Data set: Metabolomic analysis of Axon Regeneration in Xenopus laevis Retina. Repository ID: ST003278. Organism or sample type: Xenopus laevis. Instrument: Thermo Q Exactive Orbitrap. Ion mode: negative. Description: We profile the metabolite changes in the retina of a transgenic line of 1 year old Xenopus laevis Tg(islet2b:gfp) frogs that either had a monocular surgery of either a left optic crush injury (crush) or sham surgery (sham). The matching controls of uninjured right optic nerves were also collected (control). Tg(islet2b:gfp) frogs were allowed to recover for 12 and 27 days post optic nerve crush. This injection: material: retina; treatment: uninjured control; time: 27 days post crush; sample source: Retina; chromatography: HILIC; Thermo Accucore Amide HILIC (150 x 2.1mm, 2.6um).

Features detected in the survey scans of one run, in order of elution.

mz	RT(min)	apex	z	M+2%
158.990	12.54	8.2e3	-	-
107.993	12.54	6.8e3	-	-
272.932	12.54	5.4e3	-	-
196.912	12.54	5.1e3	-	-
196.946	12.54	4.7e3	-	-
305.963	12.54	3.8e3	-	-
161.875	12.54	3.7e3	-	-
344.979	12.54	3.2e3	-	-
264.935	12.54	3.2e3	-	-
146.965	12.54	3.1e3	-	-
232.109	12.54	3.0e3	-	-
222.080	12.54	2.9e3	-	-
208.931	12.54	2.8e3	-	-
332.922	12.54	2.8e3	-	-
202.948	12.54	2.6e3	-	-
172.993	12.54	2.6e3	-	-
210.823	12.54	2.6e3	-	-
158.978	12.54	2.5e3	-	-
89.023	12.54	2.5e3	-	-
235.084	12.56	5.6e4	-	-
134.865	12.56	5.4e4	-	-
136.862	12.56	4.0e4	-	-
258.047	12.56	3.9e4	1	-
170.870	12.56	3.3e4	-	-
248.961	12.56	1.9e4	-	-
128.959	12.56	1.9e4	-	-
119.034	12.56	1.9e4	-	-
172.867	12.56	1.8e4	-	-
194.915	12.56	1.7e4	-	-
205.839	12.56	1.5e4	-	-
136.861	12.56	1.5e4	-	-
207.836	12.56	1.5e4	-	-
286.081	12.56	1.3e4	-	-
155.873	12.56	1.1e4	-	-
219.855	12.56	1.0e4	-	-
182.896	12.56	9.8e3	-	-
194.988	12.56	9.5e3	-	-
221.852	12.56	9.5e3	-	-
262.976	12.56	8.5e3	-	-
316.948	12.56	7.7e3	-	-
191.855	12.56	7.0e3	-	-
148.006	12.56	6.7e3	-	-
330.964	12.56	6.2e3	-	-
113.988	12.56	6.0e3	-	-
188.897	12.56	4.6e3	-	-
94.989	12.56	4.1e3	-	-
162.902	12.56	3.4e3	-	-
182.988	12.56	3.3e3	-	-
114.989	12.56	2.9e3	-	-
174.094	12.56	2.8e3	-	-
238.858	12.56	2.6e3	-	-
172.941	12.56	2.6e3	-	-
421.227	12.56	2.4e3	-	-
242.943	12.56	2.4e3	-	-
263.115	12.56	2.3e3	-	-
158.846	12.57	4.3e4	-	-
180.972	12.66	5.1e4	-	-
189.857	12.66	5.0e4	-	-
136.862	12.66	4.3e4	-	-
84.950	12.66	4.1e4	-	-
201.802	12.66	4.0e4	-	-
170.870	12.66	3.8e4	-	-
190.928	12.66	3.7e4	-	-
127.000	12.66	3.4e4	-	-
204.944	12.66	3.3e4	-	-
166.832	12.66	3.0e4	-	-
255.822	12.66	2.6e4	-	-
119.034	12.66	2.6e4	-	-
248.961	12.66	2.6e4	-	-
257.819	12.66	2.4e4	-	-
172.867	12.66	2.2e4	-	-
180.899	12.66	2.1e4	-	-
128.959	12.66	2.1e4	-	-
221.852	12.66	1.8e4	-	-
219.855	12.66	1.8e4	-	-
136.861	12.66	1.8e4	-	-
92.006	12.66	1.7e4	-	-
174.955	12.66	1.5e4	-	-
184.886	12.66	1.5e4	-	-
381.160	12.66	1.5e4	1	-
262.976	12.66	1.2e4	-	-
186.103	12.66	1.1e4	-	-
135.970	12.66	1.1e4	-	-
218.959	12.66	1.0e4	-	-
129.975	12.66	9.9e3	-	-
188.971	12.66	9.8e3	-	-
186.883	12.66	9.6e3	-	-
148.006	12.66	9.6e3	-	-
191.855	12.66	8.7e3	-	-
209.833	12.66	7.5e3	-	-
223.849	12.66	6.8e3	-	-
107.993	12.66	6.8e3	-	-
123.901	12.66	6.8e3	-	-
228.994	12.66	6.5e3	-	-
140.912	12.66	6.3e3	-	-
150.941	12.66	5.3e3	-	-
196.946	12.66	4.9e3	-	-
441.682	12.66	4.4e3	-	-
439.684	12.66	4.2e3	-	-
231.071	12.66	3.9e3	-	-
179.841	12.66	3.8e3	-	-
87.704	12.66	3.4e3	-	-
168.912	12.66	2.2e3	-	-
82.953	12.71	2.2e4	-	-
134.865	12.77	4.0e4	-	-
158.846	12.77	3.7e4	-	-
84.950	12.77	3.3e4	-	-
92.006	12.77	2.3e4	-	-
170.870	12.77	2.0e4	-	-
128.959	12.77	1.5e4	-	-
248.961	12.77	1.1e4	-	-
104.953	12.77	6.5e3	-	-
170.944	12.77	5.8e3	-	-
105.959	12.77	4.3e3	-	-
172.941	12.77	2.8e3	-	-
158.990	12.78	8.9e3	-	-
82.971	12.80	3.7e4	-	-
207.836	12.80	2.4e4	-	-
119.034	12.80	1.9e4	-	-
221.852	12.80	1.7e4	-	-
219.855	12.80	1.6e4	-	-
93.007	12.80	1.3e4	-	-
94.989	12.80	1.2e4	-	-
107.993	12.80	1.2e4	-	-
92.927	12.80	1.0e4	-	-
94.924	12.80	6.8e3	-	-
192.928	12.80	2.4e3	-	-
84.950	12.91	5.3e4	-	-
92.006	12.91	3.0e4	-	-
127.000	12.91	3.0e4	-	-
119.034	12.91	2.2e4	-	-
93.007	12.91	1.3e4	-	-
194.988	12.91	9.4e3	-	-
262.976	12.91	9.3e3	-	-
94.924	12.91	8.2e3	-	-
187.860	12.96	5.5e4	-	-
158.846	12.96	5.5e4	-	-
219.855	12.96	5.3e4	-	-
221.852	12.96	4.8e4	-	-
193.815	12.96	4.4e4	-	-
205.839	12.96	4.3e4	-	-
207.836	12.96	3.7e4	-	-
136.862	12.96	3.6e4	-	-
180.972	12.96	3.3e4	-	-
248.961	12.96	1.6e4	-	-
223.849	12.96	1.6e4	-	-
172.867	12.96	1.5e4	-	-
196.811	12.96	1.4e4	-	-
209.833	12.96	1.3e4	-	-
184.886	12.96	1.2e4	-	-
174.955	12.96	1.1e4	-	-
286.081	12.96	1.1e4	1	-
170.943	12.96	8.2e3	-	-
218.959	12.96	6.6e3	-	-
123.901	12.96	6.6e3	-	-
140.912	12.96	6.6e3	-	-
138.859	12.96	6.4e3	-	-
316.948	12.96	6.0e3	-	-
211.065	12.96	5.9e3	-	-
159.844	12.96	5.6e3	-	-
191.855	12.96	5.2e3	-	-
330.964	12.96	4.9e3	-	-
173.084	12.96	4.9e3	-	-
196.946	12.96	4.7e3	-	-
179.841	12.96	4.6e3	-	-
113.988	12.96	4.4e3	-	-
142.909	12.96	4.1e3	-	-
421.227	12.96	4.0e3	-	-
182.896	12.96	3.9e3	-	-
118.930	12.96	3.6e3	-	-
157.872	12.96	3.6e3	-	-
248.887	12.96	3.5e3	-	-
185.865	12.96	3.5e3	-	-
382.164	12.96	3.4e3	-	-
253.827	12.96	3.4e3	-	-
152.883	12.96	3.2e3	-	-
188.897	12.96	3.2e3	-	-
217.860	12.96	2.9e3	-	-
307.961	12.96	2.9e3	-	-
126.880	12.96	2.8e3	-	-
135.075	12.96	2.8e3	-	-
232.109	12.96	2.7e3	-	-
178.942	12.96	2.6e3	-	-
116.927	12.96	2.5e3	-	-
231.071	12.96	2.3e3	-	-
172.941	12.96	2.2e3	-	-
257.819	12.99	5.5e4	-	-
259.816	12.99	1.9e4	-	-
155.873	12.99	1.1e4	-	-
194.915	12.99	8.1e3	-	-
177.844	12.99	6.6e3	-	-
135.970	12.99	6.1e3	-	-
105.959	12.99	3.3e3	-	-
179.902	12.99	2.9e3	-	-
150.886	12.99	2.6e3	-	-
202.802	12.99	2.2e3	-	-
82.971	13.03	2.2e4	-	-
255.822	13.08	5.7e4	-	-
193.815	13.08	4.2e4	-	-
92.006	13.08	3.7e4	-	-
